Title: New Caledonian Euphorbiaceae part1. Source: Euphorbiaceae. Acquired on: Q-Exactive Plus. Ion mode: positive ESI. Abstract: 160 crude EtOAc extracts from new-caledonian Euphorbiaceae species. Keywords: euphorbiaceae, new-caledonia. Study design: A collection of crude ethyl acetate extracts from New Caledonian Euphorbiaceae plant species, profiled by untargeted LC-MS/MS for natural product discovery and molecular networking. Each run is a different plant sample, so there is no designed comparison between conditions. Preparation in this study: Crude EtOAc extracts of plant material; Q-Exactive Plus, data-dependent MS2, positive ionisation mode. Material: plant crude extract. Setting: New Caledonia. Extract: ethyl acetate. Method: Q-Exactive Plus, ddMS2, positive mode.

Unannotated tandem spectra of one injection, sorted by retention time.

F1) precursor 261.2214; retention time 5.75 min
<x>67.0548 79.0547 81.0704 93.0703 95.0859 107.0857 109.1013 121.1013 135.1168 147.1167 149.1324 163.1479 243.2106 261.2211</x>
<rel>5391 4814 6958 10000 6685 7949 3716 8413 6792 3438 5981 5044 5620 6436</rel>

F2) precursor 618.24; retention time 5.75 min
<x>105.0338 106.0371 145.1011 171.1167 173.0960 185.1324 189.1272 203.1429 213.1273 231.1377</x>
<rel>10000 958 2113 479 1164 640 550 803 708 812</rel>

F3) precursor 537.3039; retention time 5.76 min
<x>105.0338 106.0372 145.1012 146.1045 157.1009 173.0966 174.0986 203.1445 214.1310 537.3035</x>
<rel>9341 3584 3318 1654 410 723 752 398 503 10000</rel>

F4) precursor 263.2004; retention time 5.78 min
<x>67.0549 69.0704 81.0703 93.0703 95.0858 107.0857 109.1013 119.0856 121.1012 123.0805 133.1016 135.1167 137.0958 187.1476</x>
<rel>1724 1031 3220 2549 9683 3931 1355 1015 3679 10000 1400 1113 2805 1566</rel>

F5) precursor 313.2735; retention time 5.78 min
<x>55.0548 57.0342 57.0705 67.0548 69.0704 71.0861 81.0703 83.0858 85.1016 95.0858 97.1013 109.1013 218.8680 313.2732</x>
<rel>1047 3257 10000 1547 1792 7271 2954 2375 4607 4155 944 2025 952 1204</rel>

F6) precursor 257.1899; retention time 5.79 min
<x>93.0702 95.0858 107.0858 109.1014 119.0856 121.1013 135.0804 143.0853 145.1010 157.1010 159.1166 173.1324 199.1480 257.1898</x>
<rel>1223 1293 1367 1384 1576 10000 1812 1407 1591 1625 1467 1825 4021 4426</rel>

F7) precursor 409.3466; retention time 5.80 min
<x>95.0858 107.0857 109.1013 121.1012 133.1011 147.1166 149.1324 163.1478 175.1481 177.1635 187.1478 189.1636 203.1792 205.1584</x>
<rel>7490 4756 4106 5151 2795 2817 5830 3694 3770 7407 3125 3035 10000 5596</rel>

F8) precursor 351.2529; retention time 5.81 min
<x>67.0548 79.0547 81.0703 93.0702 95.0858 105.0700 107.0857 119.0856 121.1012 133.1010 135.1167 147.1166 161.1323 259.2054</x>
<rel>4824 4456 6533 8955 4573 5664 6919 7217 6562 8926 6255 9336 5151 10000</rel>

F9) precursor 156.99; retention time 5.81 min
<x>74.9380 92.9484 97.0079 106.9921 115.9642 125.0025 133.9746</x>
<rel>2996 1011 410 987 10000 1349 2040</rel>

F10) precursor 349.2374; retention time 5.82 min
<x>67.0548 79.0547 81.0703 93.0702 95.0859 105.0702 107.0858 109.1014 119.0856 131.0854 145.1011 159.1167 215.1792 229.1949</x>
<rel>6655 4771 7310 7876 6187 3628 4324 3464 4153 4321 4504 3469 10000 3645</rel>

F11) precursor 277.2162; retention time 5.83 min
<x>55.0549 67.0548 69.0704 71.0861 79.0547 81.0703 93.0702 95.0858 105.0701 107.0857 121.1013 135.1167 149.1324 277.2159</x>
<rel>1685 3538 2076 2849 4348 4819 10000 3845 1636 6406 5864 7661 2391 3123</rel>

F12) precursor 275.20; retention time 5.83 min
<x>67.0549 81.0703 91.0546 93.0703 95.0860 105.0702 107.0860 119.0857 121.1013 131.0855 133.1012 145.1010 147.1168 275.2002</x>
<rel>2311 3352 4407 3430 3557 6685 3223 7354 2312 2612 10000 2920 7012 9165</rel>

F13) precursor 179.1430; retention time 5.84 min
<x>67.0548 79.0547 81.0703 83.0496 91.0546 93.0702 95.0859 97.0651 105.0701 119.0856 133.1012 155.9746 161.1325 179.1429</x>
<rel>7622 5669 10000 3618 4636 4358 8682 3650 2939 4363 3376 4292 3057 7446</rel>

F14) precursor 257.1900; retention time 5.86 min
<x>121.1013 131.0855 135.0803 143.0854 145.1012 157.1012 159.1168 169.1012 173.1323 199.1481 213.1635 215.1791 239.1794 257.1898</x>
<rel>7461 2134 1765 1787 3225 2622 2423 1715 2194 3613 2092 2308 2119 10000</rel>

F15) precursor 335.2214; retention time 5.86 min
<x>57.0342 67.0549 81.0705 83.0497 93.0704 95.0859 97.1015 107.0859 111.0442 119.0858 121.1017 131.0859 133.1011 145.1013</x>
<rel>3912 6282 8156 7019 7169 5721 4081 4977 10000 5175 4789 4143 4688 3789</rel>

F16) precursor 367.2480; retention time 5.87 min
<x>67.0549 79.0547 81.0704 93.0703 95.0860 107.0858 109.1015 111.0442 119.0856 121.1012 133.1010 135.1167 147.1167 215.1792</x>
<rel>6880 4827 8955 10000 7905 5469 6289 5400 5684 7715 5630 8804 4712 8296</rel>

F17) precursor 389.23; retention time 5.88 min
<x>51.5297 53.1924 55.5239 64.2173 64.2209 69.4351 83.9927 88.6538 91.8422 238.6964 278.5289 389.2298</x>
<rel>175 168 155 1481 768 186 201 166 168 191 192 10000</rel>

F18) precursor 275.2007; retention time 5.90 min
<x>67.0549 81.0704 91.0546 93.0703 95.0859 105.0702 107.0857 119.0857 121.1014 133.1012 135.1168 147.1168 215.1792 275.2004</x>
<rel>5063 8359 5361 7993 7515 8032 5156 8633 5659 10000 5078 8882 5898 9629</rel>

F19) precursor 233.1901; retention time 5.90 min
<x>57.0706 133.1014 177.1270 217.1588 218.1621 233.1900</x>
<rel>443 110 63 1372 149 10000</rel>

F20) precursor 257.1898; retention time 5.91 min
<x>121.1012 131.0855 133.1011 145.1010 157.1010 159.1166 171.1168 173.1323 183.1168 199.1479 213.1638 215.1788 239.1790 257.1897</x>
<rel>2551 2993 2130 3853 2395 3149 1820 3984 1923 2610 1921 1749 2532 10000</rel>

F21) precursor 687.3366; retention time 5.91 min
<x>112.0370 235.1053 284.1253 355.1619 383.1574 450.2358 496.2415 497.2440 503.2152 567.2788 570.2890 616.2991 659.3360 687.3369</x>
<rel>1053 1572 1102 2788 7729 1725 10000 1436 5239 4302 1063 3208 1334 6675</rel>

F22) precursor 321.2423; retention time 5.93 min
<x>67.0547 81.0703 93.0701 95.0857 105.0701 107.0856 109.1015 119.0854 121.1012 133.1010 145.1008 147.1169 149.0961 275.1999</x>
<rel>5005 7861 7183 6221 5459 10000 4746 6089 5806 5156 4297 4417 6172 6680</rel>

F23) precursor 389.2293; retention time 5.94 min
<x>67.0547 69.0704 81.0704 93.0703 95.0858 105.0700 107.0860 109.1013 119.0860 121.1014 133.1010 145.1010 249.1626 389.2261</x>
<rel>2765 2080 4527 3433 2476 2619 1386 2343 2326 2348 2365 2179 2321 10000</rel>

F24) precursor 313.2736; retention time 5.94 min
<x>55.0549 57.0342 57.0705 67.0548 69.0704 71.0861 81.0703 83.0859 85.1016 89.0601 95.0858 97.1015 109.1014 313.2730</x>
<rel>930 2876 10000 1587 1686 7769 2325 2163 4717 635 3716 970 1808 1190</rel>

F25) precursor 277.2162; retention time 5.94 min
<x>67.0548 69.0705 79.0547 81.0339 81.0703 93.0702 95.0495 95.0858 105.0702 107.0858 121.1012 133.1012 151.1117 277.2159</x>
<rel>7705 6792 5928 6299 8286 10000 6465 4902 3975 6274 3760 3552 3555 4780</rel>

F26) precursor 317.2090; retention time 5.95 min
<x>57.0705 81.0704 88.0760 91.0546 95.0860 101.0236 106.0865 109.1014 121.1015 129.1217 173.1319 176.1585 230.0449 317.2079</x>
<rel>619 762 1167 632 732 743 1942 625 575 506 670 535 562 10000</rel>

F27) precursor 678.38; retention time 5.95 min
<x>347.0947 515.3193 516.3227 678.3751</x>
<rel>543 10000 4207 5747</rel>

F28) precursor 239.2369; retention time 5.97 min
<x>55.0549 57.0706 67.0548 69.0705 71.0861 81.0704 83.0860 85.1016 95.0858 97.1015 109.1013</x>
<rel>1383 10000 2639 1859 5713 3289 2056 2457 5015 704 1556</rel>

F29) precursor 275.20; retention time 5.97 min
<x>67.0548 81.0703 91.0546 93.0702 95.0858 105.0701 107.0857 119.0856 133.1011 145.1010 147.1167 159.1166 161.1321 275.2004</x>
<rel>2947 4712 4507 4041 3782 8350 3611 7402 10000 3389 7622 2764 2391 8174</rel>

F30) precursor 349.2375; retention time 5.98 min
<x>67.0548 81.0704 93.0702 95.0860 107.0858 109.1014 121.1012 131.0855 133.1012 145.1011 159.1168 215.1793 229.1951 257.1902</x>
<rel>3003 3835 3743 3892 3511 2986 4546 3469 2991 3755 3140 10000 4602 3240</rel>
